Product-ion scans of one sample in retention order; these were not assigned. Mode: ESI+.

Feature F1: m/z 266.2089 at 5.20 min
{84.0561, 86} | {93.0670, 72} | {123.1146, 46} | {138.1012, 92} | {147.1180, 49} | {180.0845, 98} |
{204.0969, 118} | {209.1148, 86} | {212.1043, 72} | {238.2492, 52} | {257.1127, 60} | {266.2107, 999}

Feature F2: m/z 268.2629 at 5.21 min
{95.0867, 48} | {100.0862, 61} | {111.1171, 91} | {121.0418, 57} | {121.9901, 46} | {133.0942, 52} |
{150.1497, 38} | {161.1247, 44} | {166.9862, 79} | {173.1213, 40} | {195.0862, 44} | {210.2672, 50} |
{211.1496, 44} | {211.2063, 63} | {212.1977, 42} | {216.1053, 42} | {238.2522, 61} | {268.2644, 999}

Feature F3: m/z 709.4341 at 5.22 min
{89.0610, 22} | {133.0846, 27} | {146.0929, 23} | {147.1025, 25} | {160.1203, 24} | {173.1192, 40} |
{175.0954, 17} | {177.1084, 18} | {184.0737, 26} | {195.1085, 19} | {299.0589, 17} | {689.4160, 24} |
{706.4282, 57} | {706.7789, 25} | {707.3500, 21} | {707.3926, 22} | {707.4413, 20} | {709.4338, 999}

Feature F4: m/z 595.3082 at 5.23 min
{80.0540, 30} | {89.0660, 50} | {124.0762, 36} | {133.0853, 90} | {146.0922, 39} | {151.0836, 31} |
{195.1031, 30} | {199.1673, 73} | {224.1285, 32} | {351.1848, 37} | {385.2215, 31} | {407.2045, 51} |
{423.1995, 50} | {437.2110, 52} | {522.3109, 33} | {592.3177, 33} | {593.3302, 136} | {595.3091, 999}

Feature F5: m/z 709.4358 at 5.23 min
{89.0605, 72} | {101.0598, 17} | {115.0768, 19} | {133.0847, 23} | {153.0921, 17} | {173.1165, 18} |
{177.1120, 27} | {199.1264, 15} | {227.1267, 32} | {706.0925, 33} | {706.3271, 21} | {706.3925, 19} |
{706.4280, 27} | {706.7725, 25} | {707.3591, 46} | {707.4164, 50} | {707.5129, 15} | {709.4351, 999}

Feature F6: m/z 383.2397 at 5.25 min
{75.0084, 74} | {99.0799, 72} | {113.0949, 149} | {133.0993, 121} | {191.1371, 72} | {193.1209, 124} |
{275.1002, 96} | {285.0898, 83} | {287.1419, 74} | {325.0466, 85} | {335.6968, 85} | {341.0439, 94} |
{364.2000, 135} | {365.1721, 105} | {366.2297, 72} | {368.3133, 88} | {381.2396, 96} | {383.2401, 999}

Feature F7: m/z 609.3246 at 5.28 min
{87.0448, 127} | {124.0784, 120} | {127.0753, 117} | {133.0842, 251} | {153.1014, 120} | {177.1147, 223} |
{199.1378, 141} | {249.1120, 134} | {277.0945, 117} | {293.2123, 110} | {421.2158, 151} | {427.3496, 156} |
{435.2303, 137} | {551.8112, 115} | {606.3646, 120} | {607.3040, 633} | {607.3430, 510} | {609.3284, 999}

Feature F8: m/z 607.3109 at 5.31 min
{87.0419, 205} | {89.0589, 290} | {133.0845, 381} | {143.0867, 214} | {146.0945, 161} | {154.0900, 148} |
{177.1142, 199} | {249.1512, 161} | {299.1801, 164} | {309.1784, 167} | {423.2020, 217} | {426.3223, 318} |
{427.3583, 372} | {571.3188, 158} | {605.3101, 240} | {605.3580, 567} | {605.4219, 605} | {607.3130, 999}

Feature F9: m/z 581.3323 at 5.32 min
{87.0451, 51} | {89.0603, 111} | {101.0585, 57} | {117.0901, 51} | {131.0864, 54} | {136.0770, 44} |
{188.1046, 68} | {227.1275, 62} | {242.1135, 44} | {371.2104, 43} | {394.2250, 72} | {566.3416, 46} |
{568.0040, 44} | {578.3026, 43} | {578.3503, 158} | {579.3095, 117} | {579.3528, 133} | {581.3285, 999}

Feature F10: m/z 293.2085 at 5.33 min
{116.0499, 106} | {121.0996, 54} | {133.1030, 49} | {136.0884, 47} | {151.0930, 47} | {151.1200, 42} |
{155.1084, 71} | {172.1131, 42} | {190.1282, 47} | {211.1285, 54} | {240.2327, 49} | {245.1389, 66} |
{248.1771, 45} | {249.1785, 71} | {260.1660, 54} | {275.1914, 47} | {291.1942, 177} | {293.2059, 999}

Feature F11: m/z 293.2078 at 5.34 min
{95.0863, 55} | {99.0789, 41} | {109.0645, 48} | {133.0995, 41} | {135.1175, 46} | {147.1152, 43} |
{149.0977, 89} | {151.0867, 43} | {173.0862, 46} | {184.1407, 46} | {195.0657, 62} | {211.0627, 55} |
{243.1056, 59} | {251.1595, 55} | {270.1712, 57} | {277.2121, 41} | {291.1631, 55} | {293.2090, 999}

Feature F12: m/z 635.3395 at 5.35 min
{89.0612, 44} | {115.0758, 39} | {133.0859, 114} | {249.1073, 55} | {251.1237, 23} | {297.1850, 23} |
{319.2213, 45} | {320.2291, 29} | {321.1995, 24} | {409.2167, 31} | {447.2311, 54} | {475.2276, 39} |
{597.3570, 37} | {615.3678, 33} | {632.3539, 36} | {633.3289, 38} | {633.3580, 68} | {635.3401, 999}

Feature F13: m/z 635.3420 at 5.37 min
{89.0584, 290} | {115.0776, 172} | {131.0885, 232} | {133.0831, 196} | {145.1215, 142} | {161.1354, 142} |
{177.1131, 302} | {249.1070, 253} | {268.1470, 136} | {317.1611, 202} | {331.1940, 136} | {363.2102, 160} |
{366.2175, 151} | {459.2706, 139} | {633.0560, 160} | {633.3634, 432} | {633.4274, 157} | {635.3381, 999}

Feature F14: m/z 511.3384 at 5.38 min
{86.0471, 48} | {133.0899, 42} | {134.1019, 39} | {157.0898, 46} | {163.0765, 51} | {173.1149, 48} |
{223.1809, 39} | {228.1301, 48} | {245.1389, 65} | {258.1575, 41} | {269.1577, 40} | {387.1507, 40} |
{457.2453, 45} | {493.2819, 45} | {494.3250, 40} | {509.2696, 72} | {509.3207, 45} | {511.3403, 999}

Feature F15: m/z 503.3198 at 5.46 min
{137.1336, 29} | {151.1131, 23} | {152.1136, 16} | {153.0540, 20} | {189.1156, 19} | {193.1580, 15} |
{203.0601, 16} | {225.0989, 33} | {261.1497, 16} | {331.1671, 20} | {350.3160, 125} | {351.3277, 22} |
{383.2312, 16} | {457.3346, 19} | {469.2342, 17} | {500.2400, 18} | {501.3104, 77} | {503.3184, 999}

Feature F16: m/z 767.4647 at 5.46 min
{102.0743, 28} | {133.0845, 34} | {147.1026, 36} | {166.0736, 31} | {173.1228, 31} | {227.1280, 30} |
{265.1639, 29} | {330.8898, 27} | {342.0854, 29} | {437.2139, 38} | {579.3405, 54} | {580.3490, 32} |
{745.4755, 28} | {763.4607, 41} | {764.4373, 64} | {765.3743, 64} | {765.4432, 142} | {767.4725, 999}

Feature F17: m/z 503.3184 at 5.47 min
{137.1328, 32} | {161.1267, 18} | {225.0957, 49} | {227.2066, 13} | {242.1419, 14} | {257.1383, 14} |
{282.2236, 13} | {283.2865, 14} | {297.1421, 13} | {299.2105, 16} | {349.6853, 15} | {350.3148, 128} |
{351.3212, 60} | {453.3343, 13} | {485.3054, 13} | {501.2602, 57} | {501.3181, 70} | {503.3177, 999}

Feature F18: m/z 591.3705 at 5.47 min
{143.0868, 27} | {153.0921, 33} | {181.0907, 27} | {181.1195, 31} | {227.1303, 66} | {228.1313, 29} |
{279.1538, 27} | {387.2133, 28} | {401.2467, 30} | {410.3250, 27} | {411.3262, 46} | {421.2319, 29} |
{461.2169, 28} | {462.3961, 35} | {588.3516, 41} | {589.3362, 33} | {589.3794, 58} | {591.3711, 999}

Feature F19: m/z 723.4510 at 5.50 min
{89.0573, 32} | {131.0525, 19} | {133.0860, 29} | {166.0938, 22} | {173.0994, 19} | {177.1103, 28} |
{179.1012, 19} | {228.1997, 21} | {271.1696, 21} | {299.2121, 19} | {369.2240, 20} | {415.2356, 26} |
{462.3003, 19} | {551.3102, 23} | {575.3623, 22} | {720.4236, 26} | {721.4305, 55} | {723.4467, 999}

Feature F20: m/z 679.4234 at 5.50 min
{89.0600, 39} | {102.0664, 30} | {131.0877, 32} | {139.0751, 22} | {177.1083, 50} | {184.0700, 25} |
{191.1274, 38} | {370.2029, 33} | {377.2200, 36} | {391.2630, 22} | {479.2522, 45} | {488.2625, 27} |
{605.3500, 24} | {676.3286, 22} | {676.3673, 36} | {677.3951, 60} | {677.4445, 51} | {679.4223, 999}

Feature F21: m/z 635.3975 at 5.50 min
{89.0605, 31} | {93.0705, 31} | {105.0914, 26} | {125.0959, 43} | {131.0865, 34} | {191.1272, 28} |
{304.6690, 26} | {356.2119, 28} | {463.2639, 26} | {475.3398, 32} | {477.2918, 27} | {597.3746, 33} |
{610.3372, 30} | {618.3621, 36} | {631.1481, 26} | {633.3586, 85} | {633.4272, 41} | {635.3990, 999}

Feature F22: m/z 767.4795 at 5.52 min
{89.0607, 27} | {133.0841, 30} | {151.0911, 14} | {166.0966, 16} | {177.1123, 27} | {246.1538, 14} |
{307.2057, 15} | {311.1691, 13} | {476.2776, 14} | {567.2966, 17} | {739.7794, 17} | {762.1177, 15} |
{764.4290, 18} | {764.5041, 14} | {765.4113, 89} | {765.4424, 91} | {765.5090, 23} | {767.4782, 999}

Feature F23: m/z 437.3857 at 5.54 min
{87.0467, 28} | {139.0828, 33} | {139.1030, 28} | {155.0822, 45} | {157.0945, 351} | {173.1387, 42} |
{209.1499, 30} | {227.2056, 29} | {288.2031, 35} | {320.2945, 176} | {321.3028, 39} | {430.2409, 28} |
{434.3902, 59} | {435.2426, 29} | {435.2728, 33} | {435.3199, 176} | {435.3587, 102} | {437.3854, 999}

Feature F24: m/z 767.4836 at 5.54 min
{123.1156, 18} | {133.0881, 28} | {175.0967, 18} | {177.1107, 22} | {191.1257, 27} | {221.1355, 17} |
{323.2067, 21} | {441.2451, 15} | {461.3411, 20} | {504.5970, 16} | {567.3050, 15} | {579.3602, 17} |
{583.2879, 19} | {611.2977, 16} | {764.4207, 25} | {764.4798, 28} | {765.4388, 90} | {767.4773, 999}

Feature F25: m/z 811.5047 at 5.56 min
{103.0375, 14} | {109.0740, 14} | {164.1182, 14} | {171.1025, 25} | {227.1237, 18} | {227.2096, 14} |
{309.1824, 16} | {353.1919, 20} | {611.3209, 19} | {651.3434, 15} | {768.3239, 19} | {789.4575, 25} |
{807.5215, 20} | {808.4315, 26} | {809.4456, 31} | {809.5317, 17} | {809.7485, 20} | {811.5037, 999}

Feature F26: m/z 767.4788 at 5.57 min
{89.0590, 16} | {131.0677, 20} | {162.1033, 13} | {174.1137, 16} | {175.1308, 12} | {213.1095, 14} |
{249.1668, 13} | {363.1911, 13} | {368.2435, 13} | {404.7335, 16} | {567.2955, 15} | {590.3528, 14} |
{599.2989, 14} | {665.3602, 12} | {735.4112, 13} | {764.4258, 28} | {765.4266, 62} | {767.4769, 999}

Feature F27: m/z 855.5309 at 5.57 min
{89.0583, 27} | {133.0877, 35} | {173.1014, 19} | {227.1982, 45} | {341.1456, 18} | {377.7343, 19} |
{447.2068, 21} | {451.3312, 24} | {487.2423, 23} | {557.2795, 18} | {676.9531, 21} | {795.4409, 20} |
{819.5046, 20} | {851.5634, 21} | {852.5433, 22} | {853.4822, 29} | {853.5214, 34} | {855.5258, 999}

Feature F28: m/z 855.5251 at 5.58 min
{131.0837, 17} | {228.2095, 16} | {327.0825, 19} | {342.1852, 16} | {425.1594, 17} | {472.3027, 16} |
{525.2237, 17} | {527.3077, 17} | {531.2640, 21} | {565.3246, 19} | {765.7017, 17} | {834.5529, 21} |
{851.4592, 35} | {852.4633, 31} | {853.4105, 22} | {853.4533, 17} | {853.5059, 25} | {855.5276, 999}

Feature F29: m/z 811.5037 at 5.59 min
{173.1169, 17} | {245.1407, 18} | {259.1530, 14} | {351.2319, 16} | {419.1821, 14} | {441.2447, 14} |
{481.2220, 15} | {487.2215, 20} | {527.3233, 16} | {531.3472, 15} | {759.4313, 16} | {807.4280, 18} |
{807.4927, 14} | {808.4133, 20} | {809.3581, 15} | {809.4222, 28} | {809.4762, 32} | {811.5022, 999}

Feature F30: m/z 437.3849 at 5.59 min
{119.0863, 40} | {139.0874, 162} | {157.0972, 436} | {158.0992, 45} | {208.1166, 38} | {210.1028, 36} |
{227.2008, 67} | {240.2731, 52} | {248.1112, 31} | {250.1887, 32} | {313.2039, 32} | {325.3188, 43} |
{341.2631, 35} | {361.1667, 34} | {428.7878, 36} | {435.3121, 199} | {435.3700, 180} | {437.3842, 999}

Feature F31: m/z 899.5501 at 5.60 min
{123.1173, 25} | {221.1390, 27} | {227.1972, 36} | {361.3180, 23} | {377.2272, 31} | {443.1980, 32} |
{446.2953, 24} | {488.2985, 20} | {574.3024, 23} | {714.3367, 24} | {743.4453, 21} | {833.2735, 22} |
{887.3372, 25} | {895.4150, 27} | {897.4363, 28} | {897.4899, 32} | {897.5897, 28} | {899.5562, 999}

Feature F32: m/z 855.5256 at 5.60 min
{133.0858, 18} | {147.1022, 13} | {165.0486, 16} | {193.1182, 13} | {195.0557, 13} | {295.1514, 14} |
{399.2119, 14} | {438.2455, 14} | {474.1904, 13} | {481.2208, 13} | {582.2219, 14} | {649.4190, 15} |
{655.3491, 25} | {716.3647, 15} | {734.3903, 16} | {851.4534, 13} | {853.4561, 13} | {855.5273, 999}

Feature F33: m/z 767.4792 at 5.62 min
{87.0451, 13} | {102.0709, 13} | {127.0744, 16} | {133.0886, 33} | {151.0811, 11} | {221.1314, 10} |
{253.1317, 9} | {440.4415, 11} | {472.2315, 13} | {567.3018, 13} | {584.3594, 13} | {615.3475, 10} |
{763.4343, 14} | {764.1389, 21} | {764.4730, 11} | {765.4305, 34} | {765.4969, 12} | {767.4761, 999}

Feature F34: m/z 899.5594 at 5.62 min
{81.0690, 27} | {139.0800, 22} | {179.1067, 23} | {245.1501, 33} | {257.1476, 22} | {296.1821, 24} |
{345.6630, 22} | {445.2989, 23} | {499.2139, 26} | {530.2130, 30} | {699.3743, 21} | {742.4172, 23} |
{746.6323, 23} | {895.4862, 37} | {896.4449, 21} | {897.4852, 34} | {897.5450, 34} | {899.5537, 999}

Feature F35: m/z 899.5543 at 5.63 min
{121.1027, 15} | {125.0560, 19} | {149.0954, 19} | {177.1120, 17} | {251.1908, 17} | {343.3321, 30} |
{349.1989, 16} | {371.2283, 16} | {405.1378, 16} | {481.2136, 19} | {495.2918, 16} | {526.7803, 20} |
{591.3544, 16} | {699.3857, 17} | {782.1370, 16} | {863.3624, 16} | {880.4801, 15} | {899.5513, 999}

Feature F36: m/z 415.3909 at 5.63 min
{109.0982, 78} | {111.1169, 122} | {115.0891, 88} | {131.0794, 86} | {134.0919, 75} | {158.1157, 86} |
{159.1237, 81} | {189.0831, 96} | {275.2344, 99} | {282.2818, 250} | {296.2923, 999} | {297.2979, 297} |
{351.1481, 138} | {372.1578, 104} | {395.3252, 276} | {413.2841, 99} | {413.3489, 88} | {415.3851, 775}

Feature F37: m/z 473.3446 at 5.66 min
{136.9294, 508} | {144.0753, 719} | {183.0941, 596} | {199.1179, 561} | {222.9696, 578} | {227.2021, 701} |
{239.0675, 666} | {282.2546, 561} | {283.2823, 999} | {315.6764, 631} | {359.0519, 543} | {361.2081, 526} |
{379.1843, 526} | {437.2804, 929} | {453.3275, 701} | {463.2218, 772} | {471.3364, 841} | {471.3924, 543}

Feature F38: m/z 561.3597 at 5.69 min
{89.0586, 19} | {177.0892, 13} | {183.1693, 23} | {221.1297, 13} | {223.1718, 14} | {225.1236, 15} |
{271.1619, 13} | {275.1293, 13} | {281.1981, 13} | {349.2454, 16} | {361.1728, 20} | {455.3877, 14} |
{513.5381, 14} | {523.3674, 18} | {559.2609, 14} | {559.3160, 42} | {559.3797, 31} | {561.3604, 999}

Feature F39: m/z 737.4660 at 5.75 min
{89.0590, 7} | {107.0831, 9} | {151.1138, 6} | {165.0892, 6} | {171.1039, 7} | {227.1252, 6} |
{227.2000, 16} | {228.2063, 8} | {325.3309, 11} | {355.2046, 6} | {439.1780, 6} | {493.7866, 6} |
{537.2834, 11} | {599.3051, 6} | {734.4332, 6} | {735.3938, 10} | {735.4737, 28} | {737.4649, 999}

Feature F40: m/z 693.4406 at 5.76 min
{227.2017, 14} | {228.2061, 7} | {493.2619, 14} | {494.2718, 6} | {690.4039, 5} | {690.5019, 5} |
{691.3846, 9} | {691.4584, 10} | {693.4402, 999}

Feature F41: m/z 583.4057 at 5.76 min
{89.0585, 56} | {133.0853, 45} | {189.1125, 33} | {227.2000, 999} | {228.2031, 146} | {583.4066, 106}

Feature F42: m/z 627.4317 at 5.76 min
{89.0589, 65} | {101.0602, 27} | {133.0866, 99} | {134.0867, 36} | {145.0862, 46} | {175.0959, 22} |
{177.1169, 57} | {189.1100, 40} | {227.1437, 24} | {227.2007, 999} | {228.2037, 153} | {233.1444, 25} |
{239.1464, 46} | {355.2065, 21} | {453.2432, 20} | {624.0323, 147} | {625.3340, 29} | {627.4300, 169}

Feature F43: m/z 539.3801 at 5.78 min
{89.0597, 53} | {101.0581, 31} | {133.0843, 38} | {145.0851, 31} | {189.1147, 22} | {227.1999, 999} |
{228.2034, 154} | {537.3011, 27} | {537.3301, 31} | {539.3784, 108}

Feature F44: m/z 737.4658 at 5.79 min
{227.2014, 7} | {537.2903, 16} | {734.5156, 6} | {735.3687, 6} | {737.4664, 999}

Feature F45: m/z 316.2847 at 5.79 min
{88.0743, 341} | {106.0864, 999} | {107.0486, 39} | {107.0689, 36} | {107.1058, 42} | {157.1270, 49} |
{167.0415, 37} | {189.1257, 49} | {204.1849, 61} | {213.0497, 48} | {255.2301, 289} | {256.2372, 121} |
{271.0945, 68} | {296.3015, 37} | {298.2728, 76} | {299.2796, 54} | {314.1749, 37} | {316.2861, 816}

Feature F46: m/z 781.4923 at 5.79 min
{135.1162, 7} | {177.1212, 6} | {227.2034, 12} | {325.3227, 9} | {333.6902, 7} | {581.3181, 21} |
{591.2977, 6} | {657.2955, 6} | {666.3178, 6} | {760.4752, 6} | {760.5069, 7} | {777.4061, 10} |
{777.5278, 12} | {778.4417, 7} | {778.5485, 17} | {779.4199, 13} | {779.4910, 18} | {781.4922, 999}

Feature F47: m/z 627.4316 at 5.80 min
{89.0601, 111} | {101.0608, 25} | {133.0844, 115} | {145.0862, 102} | {177.1105, 45} | {189.1108, 45} |
{227.1999, 999} | {228.2044, 174} | {229.2046, 25} | {233.1322, 39} | {359.2759, 20} | {433.3252, 20} |
{624.0186, 91} | {625.0295, 31} | {627.4315, 341}

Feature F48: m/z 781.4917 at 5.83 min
{189.1104, 5} | {228.2025, 6} | {581.3083, 9} | {777.5447, 6} | {778.5404, 6} | {779.4959, 9} |
{779.5625, 5} | {781.4916, 999}

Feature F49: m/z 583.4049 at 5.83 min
{89.0609, 43} | {133.0863, 97} | {145.0848, 30} | {207.1241, 23} | {227.1999, 999} | {228.2054, 145} |
{295.1755, 21} | {389.2889, 21} | {581.3251, 22} | {581.3537, 24} | {583.3995, 169}

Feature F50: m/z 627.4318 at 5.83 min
{89.0594, 102} | {101.0609, 33} | {133.0846, 98} | {145.0871, 35} | {177.1123, 40} | {189.1153, 47} |
{227.2008, 999} | {228.2039, 228} | {233.1401, 50} | {271.2249, 23} | {355.2035, 23} | {359.2774, 28} |
{624.0333, 123} | {625.0391, 33} | {627.4271, 203}

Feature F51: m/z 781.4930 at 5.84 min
{171.1001, 6} | {227.1971, 5} | {581.3138, 8} | {777.5421, 10} | {779.4420, 9} | {779.5258, 8} |
{781.4921, 999}

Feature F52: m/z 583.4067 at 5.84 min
{89.0596, 39} | {133.0867, 105} | {145.0851, 44} | {177.1118, 52} | {189.1141, 21} | {227.2005, 999} |
{228.2045, 176} | {581.3283, 21} | {583.4044, 181}

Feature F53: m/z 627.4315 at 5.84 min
{89.0620, 58} | {101.0589, 45} | {117.0922, 22} | {133.0842, 58} | {145.0884, 32} | {177.1131, 58} |
{189.1095, 40} | {227.2000, 999} | {228.2015, 100} | {233.1381, 33} | {359.2868, 23} | {377.2957, 26} |
{609.3717, 21} | {611.3721, 24} | {624.0311, 149} | {625.0418, 47} | {625.3171, 25} | {627.4314, 268}

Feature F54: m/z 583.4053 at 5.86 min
{89.0602, 48} | {133.0844, 112} | {177.1094, 51} | {189.1111, 59} | {227.2001, 999} | {228.2037, 176} |
{233.1338, 27} | {311.1768, 27} | {389.2885, 39} | {433.3209, 25} | {558.0171, 21} | {581.3274, 28} |
{583.4018, 167}

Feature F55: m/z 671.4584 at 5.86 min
{89.0580, 34} | {133.0880, 167} | {171.0992, 55} | {195.1195, 51} | {227.1149, 37} | {227.1997, 999} |
{228.2084, 209} | {229.2015, 39} | {233.1379, 45} | {251.1487, 44} | {283.1737, 34} | {325.3383, 44} |
{433.3202, 35} | {453.2903, 41} | {605.3984, 42} | {669.3796, 40} | {669.4255, 40} | {671.4565, 302}

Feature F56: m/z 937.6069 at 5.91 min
{119.0805, 8} | {245.1420, 7} | {297.2932, 7} | {307.2598, 12} | {393.3228, 7} | {479.2479, 8} |
{505.3788, 7} | {639.3613, 15} | {655.3721, 7} | {669.2856, 7} | {823.5070, 22} | {933.6157, 12} |
{933.6776, 9} | {934.5723, 7} | {934.6481, 19} | {935.6269, 13} | {935.6694, 10} | {937.6047, 999}

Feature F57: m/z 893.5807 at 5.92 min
{99.0816, 7} | {266.1620, 8} | {307.2598, 25} | {308.2651, 9} | {325.3210, 14} | {352.2859, 7} |
{361.2299, 8} | {435.2122, 7} | {595.3223, 13} | {622.6671, 8} | {647.3929, 7} | {779.4697, 18} |
{780.4767, 8} | {889.6397, 14} | {890.6358, 11} | {891.5537, 9} | {891.6505, 9} | {893.5803, 999}

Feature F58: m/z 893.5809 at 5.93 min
{111.0423, 6} | {163.1438, 7} | {201.1122, 10} | {307.2614, 9} | {311.2328, 6} | {325.3174, 11} |
{393.3120, 6} | {596.3522, 6} | {710.9559, 7} | {723.3821, 9} | {761.7324, 6} | {779.4910, 26} |
{870.4878, 6} | {889.6281, 23} | {890.6169, 25} | {891.4480, 8} | {891.5498, 13} | {893.5800, 999}

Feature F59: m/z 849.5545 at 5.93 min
{150.1075, 8} | {177.1166, 7} | {207.0569, 11} | {228.1450, 7} | {292.9195, 10} | {307.2647, 11} |
{325.3180, 34} | {551.3085, 12} | {666.9184, 8} | {735.4507, 16} | {829.5743, 7} | {845.5902, 17} |
{846.4896, 8} | {846.6230, 9} | {847.4625, 7} | {847.4968, 9} | {847.5897, 9} | {849.5552, 999}

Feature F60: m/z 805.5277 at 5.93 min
{89.0603, 10} | {133.0873, 10} | {177.1133, 16} | {195.1093, 9} | {295.1091, 8} | {307.2605, 13} |
{315.1656, 9} | {325.3192, 10} | {379.1610, 21} | {433.1932, 14} | {507.2797, 10} | {508.2760, 11} |
{691.4282, 33} | {691.4978, 12} | {801.5761, 14} | {802.5812, 9} | {803.4644, 19} | {805.5289, 999}
